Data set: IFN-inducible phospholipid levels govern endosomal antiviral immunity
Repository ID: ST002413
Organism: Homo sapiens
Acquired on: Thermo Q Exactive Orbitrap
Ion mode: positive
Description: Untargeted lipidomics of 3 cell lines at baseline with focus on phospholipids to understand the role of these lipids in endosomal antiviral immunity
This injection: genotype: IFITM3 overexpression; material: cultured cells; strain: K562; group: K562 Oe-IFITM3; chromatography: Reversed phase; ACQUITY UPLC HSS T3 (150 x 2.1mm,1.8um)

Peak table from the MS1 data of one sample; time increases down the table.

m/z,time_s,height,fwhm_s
223.1542,196,6.3e3,167
237.1376,196,5.8e3,7
149.0600,198,1.3e4,6
220.0939,198,6.8e3,80
168.1578,198,6.0e3,22
225.1964,199,6.8e3,17
227.2008,200,1.2e4,423
198.0440,200,6.3e3,116
182.1542,200,5.9e3,13
199.1331,200,5.9e3,11
255.1593,201,1.3e4,4
283.2269,202,8.1e3,223
157.0974,202,7.0e3,254
127.1278,203,6.7e3,22
189.1388,203,5.8e3,55
183.0101,203,2.0e4,253
129.1025,203,1.5e4,579
299.2583,203,5.8e3,38
155.1477,205,1.7e4,41
132.1333,205,1.6e4,26
141.1329,205,1.2e4,18
184.0570,205,7.7e3,97
241.1797,205,6.6e3,104
175.0012,205,9.7e3,228
210.1967,205,7.1e3,42
599.3907,207,1.7e4,8
415.2118,207,3.3e4,5
432.2385,207,1.4e4,5
437.1937,207,9.8e3,5
453.1676,207,8.6e3,4
363.9552,209,7.4e3,49
127.1275,210,7.1e3,71
169.1775,210,6.3e3,7
367.2382,211,6.2e4,5
141.1332,211,1.0e4,12
237.1377,211,8.0e3,22
204.9400,211,6.2e3,35
278.1277,211,6.2e3,11
246.1491,212,1.8e4,4
203.0879,212,6.6e3,77
181.0329,213,7.5e3,57
126.0910,214,5.8e3,15
305.1574,214,6.5e3,84
162.0089,214,6.1e3,78
230.1753,214,6.0e3,42
244.9325,216,6.7e3,47
204.0525,216,8.8e3,296
256.2272,216,8.6e3,53
220.9712,216,8.0e3,90
141.0914,216,7.2e3,31
239.1643,216,7.0e3,50
341.8900,216,6.7e3,57
155.1488,218,1.7e4,11
298.2379,218,8.8e3,176
140.0683,218,6.8e3,48
578.9035,218,6.7e3,16
204.0902,218,6.3e3,57
207.1382,220,5.9e3,7
142.1446,220,6.5e3,68
362.9573,220,6.1e3,10
384.3344,220,6.0e3,31
272.2586,221,1.0e5,4
141.1332,221,1.2e4,16
263.1705,221,7.5e3,97
127.1183,221,6.0e3,48
330.3117,222,9.8e3,5
344.9847,222,6.0e3,63
240.2323,224,8.1e4,5
401.3498,224,2.7e4,4
295.2269,225,9.5e3,142
392.2879,225,8.2e3,243
169.1775,225,7.3e3,18
227.2064,225,6.2e3,21
284.1890,225,6.2e4,2
406.1330,225,3.1e4,4
269.2112,225,2.1e4,600
302.1963,225,1.8e4,8
409.1034,225,1.7e4,4
230.1401,225,1.2e4,175
151.0967,225,1.1e4,284
452.3221,225,1.1e4,250
406.1678,225,1.0e4,4
217.0500,225,8.4e3,142
312.2534,225,7.4e3,86
126.0915,225,6.7e3,11
229.1994,225,6.4e3,17
155.2083,225,6.2e3,6
327.1003,227,7.5e4,4
442.3312,227,4.7e4,4
188.1647,227,4.2e4,305
594.3082,227,4.1e4,4
446.1620,227,2.5e4,4
393.1295,227,1.7e4,4
209.1538,227,1.3e4,16
396.1041,227,1.3e4,4
211.1937,227,1.3e4,15
405.1350,227,1.2e4,4
141.1333,227,1.1e4,11
488.0869,227,8.0e3,4
139.0503,227,7.3e3,158
